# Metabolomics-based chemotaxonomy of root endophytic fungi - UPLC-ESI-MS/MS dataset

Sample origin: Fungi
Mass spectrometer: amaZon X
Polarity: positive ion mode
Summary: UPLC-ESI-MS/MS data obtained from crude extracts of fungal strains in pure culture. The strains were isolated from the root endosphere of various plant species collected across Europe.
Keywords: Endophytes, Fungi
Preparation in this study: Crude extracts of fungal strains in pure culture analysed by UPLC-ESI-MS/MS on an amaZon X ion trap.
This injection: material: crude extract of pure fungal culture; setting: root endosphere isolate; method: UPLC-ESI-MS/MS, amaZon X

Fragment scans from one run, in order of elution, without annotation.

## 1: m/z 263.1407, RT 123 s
strong (>30%): 245.1496 227.0380 219.9970 217.1068 199.1688 189.0828 161.0944 157.0861
medium (5-30%): 244.0935 243.0947 235.0719 234.0827 233.1140 219.1191 217.8779 215.1525 207.0751 205.0537 203.9265 203.1261 193.0488 185.0335 176.9878 175.0148 173.1642 171.0998 163.0932 159.1268 149.1637 147.0097 145.0761 143.0997 136.9790 133.0370 124.8968 121.1346

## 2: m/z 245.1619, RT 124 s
strong (>30%): 227.1165 217.0790 215.1159 207.0670 201.1474 199.1490 185.1425 157.0560 143.0534
medium (5-30%): 227.9596 224.9973 216.1153 210.0843 209.0450 203.0792 201.9544 199.9169 197.0843 191.0950 189.9279 186.8792 186.1949 179.0527 177.0667 175.0127 171.1846 170.0854 163.1446 161.0227 160.1466 159.0832 145.1373 135.1665 130.9922 119.0983 117.1352

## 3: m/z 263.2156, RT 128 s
strong (>30%): 245.1069 227.0621 207.0614 199.0963
medium (5-30%): 243.9982 243.1098 234.9490 233.9190 233.1370 220.0589 217.8552 217.1640 209.1452 205.1240 203.9822 203.1008 201.0768 197.0350 192.0662 189.0077 185.1224 181.0825 177.0344 175.1757 173.0551 165.0386 163.1161 161.0439 159.1248 149.0816 147.0911 145.0226 143.0081 136.9939 121.1644 119.0342

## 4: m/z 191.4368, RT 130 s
strong (>30%): 173.0481 149.1073 145.1053
medium (5-30%): 163.1646 163.0242 151.0218 148.1155 147.0747 143.9903 143.1464 135.9906 135.1434 122.9887 121.0692 119.0530 117.0200
weak (<5%): 164.8972 161.0479 133.0215

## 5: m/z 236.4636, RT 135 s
strong (>30%): 217.1232
medium (5-30%): 218.1020 216.1918 207.0513 199.1516 193.0616 191.1107 189.0871 176.8462 175.9994 175.1166 165.1058 163.1134 162.0310 161.1128 147.0194 135.0558 123.0965 121.1289 119.1409 118.0856 107.1378
weak (<5%): 220.0361 200.1302 192.0197 190.1945 173.1607 138.0840

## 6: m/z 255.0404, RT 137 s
strong (>30%): 237.0528 235.0408 219.0154 209.0855 193.0008
medium (5-30%): 239.0774 236.0321 213.0497 207.0753 181.0558 165.0663
weak (<5%): 236.2070 219.1465 191.1524 188.9606 173.0501 125.0674

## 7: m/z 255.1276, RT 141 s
strong (>30%): 237.0507 235.0699 209.0974
medium (5-30%): 236.1213 219.0312 210.0859 207.0106 193.0131 191.0198 181.0140 176.9003 165.0555
weak (<5%): 237.9880 213.0779 195.1491 180.8030 169.1628 163.1629 125.0946

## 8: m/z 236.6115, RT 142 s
strong (>30%): 217.1053 118.0538
medium (5-30%): 220.0422 219.1472 218.1374 207.9592 207.1767 206.9406 199.1532 195.0688 191.0812 189.1383 175.0670 163.1316 161.1278 147.0602 119.0983 107.0763
weak (<5%): 218.9281 193.0356 190.0838 173.0229 157.0795 149.0997 148.1166 117.1156 108.0726

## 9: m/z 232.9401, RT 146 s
strong (>30%): 215.1096 175.1331 173.0904 165.0009
medium (5-30%): 217.9950 217.8463 213.1726 212.9941 205.1289 203.0409 191.2141 191.0170 187.0941 182.2090 181.1128 177.9283 159.0054 157.1037 145.0564 140.9876 137.1691 121.0531 119.0841
weak (<5%): 189.1471 188.1643 186.1151 176.9906 160.1770 148.0208 134.9779

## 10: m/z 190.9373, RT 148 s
strong (>30%): 173.0469
medium (5-30%): 174.1466 171.9902 171.1368 160.9943 160.8408 155.1156 153.1158 149.1750 147.1067 145.0357 120.8968

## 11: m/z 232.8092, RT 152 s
strong (>30%): 215.0815 213.0453 191.0192 165.0485
medium (5-30%): 205.0364 187.1042 175.2242 174.9763 173.1284 167.1778 162.9939 162.1155 159.0591 156.9592 144.9977 144.1443 135.0844
weak (<5%): 213.8961 203.0348 185.1094 163.1436 161.1454 131.0214 128.1120 104.0839

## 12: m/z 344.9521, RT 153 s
strong (>30%): 327.0009 325.0345
medium (5-30%): 328.0120 326.0182 308.9440 263.0306 169.0359 167.0409
weak (<5%): 309.2554 307.0592 299.9483 267.1801 244.7406 225.0101 168.1308

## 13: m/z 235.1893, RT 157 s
strong (>30%): 217.0841 215.1257 175.0789 165.0587
medium (5-30%): 216.1267 207.0761 205.0208 191.0571 189.1130 187.0941 176.0613 173.0948 166.0417 163.0602 161.1298 147.0705
weak (<5%): 220.1189 219.9617 205.8854 192.0604 174.0995 160.1956 159.0755 133.1206 123.0330 121.0621

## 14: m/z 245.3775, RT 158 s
strong (>30%): 227.1292 217.0454 199.1223
medium (5-30%): 228.1499 225.0593 215.1216 214.9910 211.2092 209.0672 203.0819 201.1324 197.9821 189.0982 188.2415 187.8969 187.0116 185.1830 175.1311 173.0726 171.0946 169.0621 163.1233 161.0913 159.1506 153.0219 147.0732 145.0104 143.1018 120.0673 119.1362 105.1388
weak (<5%): 225.9978 187.1839 164.9381 157.1465 144.0523

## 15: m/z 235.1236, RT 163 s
strong (>30%): 217.1205 215.0849 191.0619 189.0979 175.1200 165.0428
medium (5-30%): 231.7751 220.0655 216.1233 207.2450 205.9639 205.0818 201.9997 199.1562 193.0193 189.9324 186.8550 177.1183 176.1380 173.1004 166.0712 163.1016 161.0988 159.1531 157.1053 147.1084 145.0674 135.1211 121.0630 120.1159
weak (<5%): 187.0967 179.1479 174.0378 149.1649 147.9911 103.0842

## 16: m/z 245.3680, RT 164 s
strong (>30%): 227.0892 217.0118 199.1040 120.0672
medium (5-30%): 228.1340 226.0714 225.0028 217.2088 216.0799 215.1726 209.1405 203.1719 200.9980 200.1311 197.1287 189.0016 185.9794 185.0234 180.9911 177.9607 175.1328 173.0366 171.0816 165.0347 161.1190 159.0824 157.0597 151.0600 144.0525 143.0598 131.1064 128.9591
weak (<5%): 194.1153 182.8967 146.9904 132.9277

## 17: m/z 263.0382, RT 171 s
strong (>30%): 245.0927 234.9928 227.0779 199.1433
medium (5-30%): 246.1355 244.1104 243.0323 233.9485 233.0642 220.0570 219.1591 217.0406 215.0790 209.1330 207.0690 203.0745 200.1683 195.0495 192.9919 191.0742 189.0349 187.0818 185.0956 183.9907 181.1288 175.9488 174.9328 169.0452 165.0416 163.1209 161.1475 159.0752 157.8936 157.0637 143.0597 136.9917

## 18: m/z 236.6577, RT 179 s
strong (>30%): 217.0904 189.1324 175.0906 161.1075 118.0524
medium (5-30%): 220.0819 218.9743 218.0522 207.2632 207.0934 200.2547 199.1297 195.1323 191.0446 190.0888 177.0621 173.1508 165.1221 163.0201 162.1184 159.0227 157.0333 149.9884 149.0893 147.0658 135.0369 133.1462 107.0070
weak (<5%): 235.0275 221.0220 218.2347 214.8656 194.9343 192.1548 190.2137 123.0786

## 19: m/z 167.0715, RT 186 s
strong (>30%): 137.0532 119.2392 118.8920

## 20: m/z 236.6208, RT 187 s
strong (>30%): 217.1295 189.0943 118.0569
medium (5-30%): 220.0010 218.9281 207.0833 202.9609 199.1736 194.9416 193.0485 191.0373 177.0685 176.0491 175.0743 173.0640 163.1720 161.0488 159.1078 157.0601 147.1684 145.0564 137.1219 133.1646 121.0968 105.0938
weak (<5%): 220.9973 218.0193 208.0520 200.9407 175.2025 149.1405 135.0529 134.1319 119.1441

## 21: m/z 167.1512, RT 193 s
strong (>30%): 149.0515 146.9584 135.0836 103.0531
medium (5-30%): 121.0639

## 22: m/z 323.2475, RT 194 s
strong (>30%): 305.0518 304.0813 287.1340 286.0535 277.0597 269.0273 263.0382 259.0141 245.0160
medium (5-30%): 307.0244 306.0033 303.1172 289.1425 288.0141 280.9785 279.9692 277.9490 275.8230 250.1995 246.0399 244.1132 243.0511 241.0733 235.0760 232.0547 231.0725 230.0941 226.9952 225.0615 220.0465 218.1173 217.0572 203.0308 185.0217 176.0529 175.0322

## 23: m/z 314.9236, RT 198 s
strong (>30%): 297.0804
medium (5-30%): 301.8970 298.9934 298.0010 295.7723 294.9782 293.0214 290.0573 286.2097 282.9906 281.0380 280.1009 279.0637 278.0967 271.0216 269.9472 267.0844 263.0958 260.9097 257.1653 255.0036 254.0145 252.9939 245.1498 237.1047 224.9745 219.1154 218.1115 201.0588 199.1527 197.1156 192.9549 189.0841 153.1340 138.0215 123.1269

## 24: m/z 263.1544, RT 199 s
strong (>30%): 245.1145 243.0001 235.0662 227.0661 217.1275
medium (5-30%): 252.8967 247.1230 245.2825 244.1672 243.9744 233.9681 221.0045 220.0150 218.9951 218.0054 215.0247 207.0429 203.9028 203.0460 199.2011 189.0750 187.1331 183.1468 179.1444 177.0083 175.9878 171.0912 161.1181 159.0500 157.9848 157.1005 145.1613 143.1018 134.1658 133.0408 119.0216

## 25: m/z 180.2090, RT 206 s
strong (>30%): 164.1160 151.0085
medium (5-30%): 151.9888

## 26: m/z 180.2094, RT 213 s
strong (>30%): 163.0025 152.1265 112.1161
medium (5-30%): 161.9990 160.0059 151.0525

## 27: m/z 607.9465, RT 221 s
strong (>30%): 429.1004
medium (5-30%): 590.9534 590.1967 589.8314 588.9971 588.2360 587.9701 578.3434 572.8964 565.7847 564.0007 562.9209 561.8798 558.4917 546.9049 546.0132 544.9884 516.9087 502.1831 495.5159 493.0619 491.9819 482.1468 453.9612 449.7671 448.9545 439.9283 429.9993 427.0176 421.0540 417.9079 412.9119 386.1001 385.0718 352.0971 310.0698

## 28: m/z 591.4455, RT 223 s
strong (>30%): 573.9997 572.9293 571.9885 527.8646 413.0487 352.0342
medium (5-30%): 573.1028 563.1766 555.0093 553.0389 551.9607 546.8686 546.0411 545.2371 544.7564 542.9868 535.0797 532.9094 529.8348 526.9353 526.0356 516.1559 479.0283 453.7647 439.0246 431.6595 421.0584 414.0653 410.9519 396.9129 388.9944 367.9935 353.0567 351.0396 262.1292 260.9965

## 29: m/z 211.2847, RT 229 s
strong (>30%): 167.0323
medium (5-30%): 193.1325 192.0237 191.0479 183.1171 181.0500 139.1411 135.1248
weak (<5%): 200.9592 187.1156 178.0842 173.0613 168.0048 155.2050 145.0726

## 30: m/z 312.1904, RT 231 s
strong (>30%): 293.0909 188.0003 177.0333 145.0327
medium (5-30%): 305.0041 295.0436 293.9536 292.1978 283.0344 282.7453 279.8038 279.1276 277.0383 276.0410 275.0538 267.1353 266.0507 263.0663 252.9316 251.8735 251.1498 250.9635 248.9062 246.1334 245.1473 237.0401 233.1603 220.9351 220.0533 202.9199 199.9281 188.9295 187.2415 175.1148 114.1154
weak (<5%): 249.9690

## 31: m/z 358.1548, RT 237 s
strong (>30%): 341.2075 329.9902 279.1468 274.0035 224.8785
medium (5-30%): 355.9590 352.3113 349.2822 340.8657 329.1463 325.1779 317.0208 314.8029 301.9608 286.9651 274.9596 271.9562 265.2412 243.9280 237.8967 196.9586 181.0836 153.0844
weak (<5%): 315.0072 262.8961 242.8915

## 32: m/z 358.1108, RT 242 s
strong (>30%): 329.9525 302.0331
medium (5-30%): 356.0101 354.4279 341.1356 339.1173 338.0228 330.9581 328.0238 323.0107 319.9597 316.9725 314.2091 312.0040 304.8656 302.9884 300.8968 297.3345 295.0840 285.8716 281.0801 273.9716 271.9138 265.9951 259.9308 246.1587 242.8886 241.8885 224.9363 210.0029 195.9489 185.1463 179.0842
weak (<5%): 306.8976 286.1838 279.9277

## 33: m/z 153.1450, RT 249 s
strong (>30%): 149.4766 135.1313 134.7720 117.1781
medium (5-30%): 142.4586 134.0218 123.1164

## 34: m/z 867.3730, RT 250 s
strong (>30%): 715.9067 714.9517
medium (5-30%): 713.9754 713.0383
weak (<5%): 564.9197 358.0707

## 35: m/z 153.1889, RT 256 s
strong (>30%): 135.0278
medium (5-30%): 144.5218 133.0213 123.1445

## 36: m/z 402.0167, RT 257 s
strong (>30%): 386.9718 372.9955 358.9805 357.0273 356.0179 343.0188 241.9403
medium (5-30%): 399.9863 387.9767 385.0105 383.1011 374.0285 371.9882 370.9495 369.9727 360.0308 358.0116 355.0182 354.0161 344.0477 342.0122 341.0059 331.0131 329.0590 328.0338 327.0159 315.0607 242.9239 224.9456
weak (<5%): 385.9625 382.0722 345.0096 325.9956 313.0079 299.0370 195.9962

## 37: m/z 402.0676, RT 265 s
strong (>30%): 386.9781 373.0070 357.0413 355.9957 241.9504
medium (5-30%): 387.9563 385.0467 374.0551 371.0283 369.9270 360.0480 358.9687 357.9664 355.0208 353.9944 344.0460 342.9814 342.0216 331.0267 329.0209 327.9825 326.9949 243.8351 242.9308 224.9962
weak (<5%): 399.9555 382.0904 371.9290 341.0066 331.9705 326.0820 300.0149 247.3011 225.9242 222.9749

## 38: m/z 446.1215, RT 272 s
strong (>30%): 415.9760
medium (5-30%): 430.9781 416.9928 415.0157 413.9863 404.0401 403.0366 401.9934 401.0406 400.0581 388.0063 387.0121 385.0617 371.0267 285.9368 237.9371
weak (<5%): 429.0753 417.9237 375.0199 357.0056 238.9987

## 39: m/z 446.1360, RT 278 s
strong (>30%): 415.9768
medium (5-30%): 430.9610 427.0488 416.9855 414.9796 414.0269 403.0427 402.0621 401.0293 399.9668 387.9796 387.0286 385.9607 371.9922 370.9760 285.9465
weak (<5%): 429.1225 418.0105 403.9850 399.1244 385.0368 374.9988 357.0377 268.9093

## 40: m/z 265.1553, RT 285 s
strong (>30%): 247.0851
medium (5-30%): 245.0631 229.0717 217.0374 199.0760 159.1463
weak (<5%): 219.1427 203.1077 201.0436 189.1161 175.0522
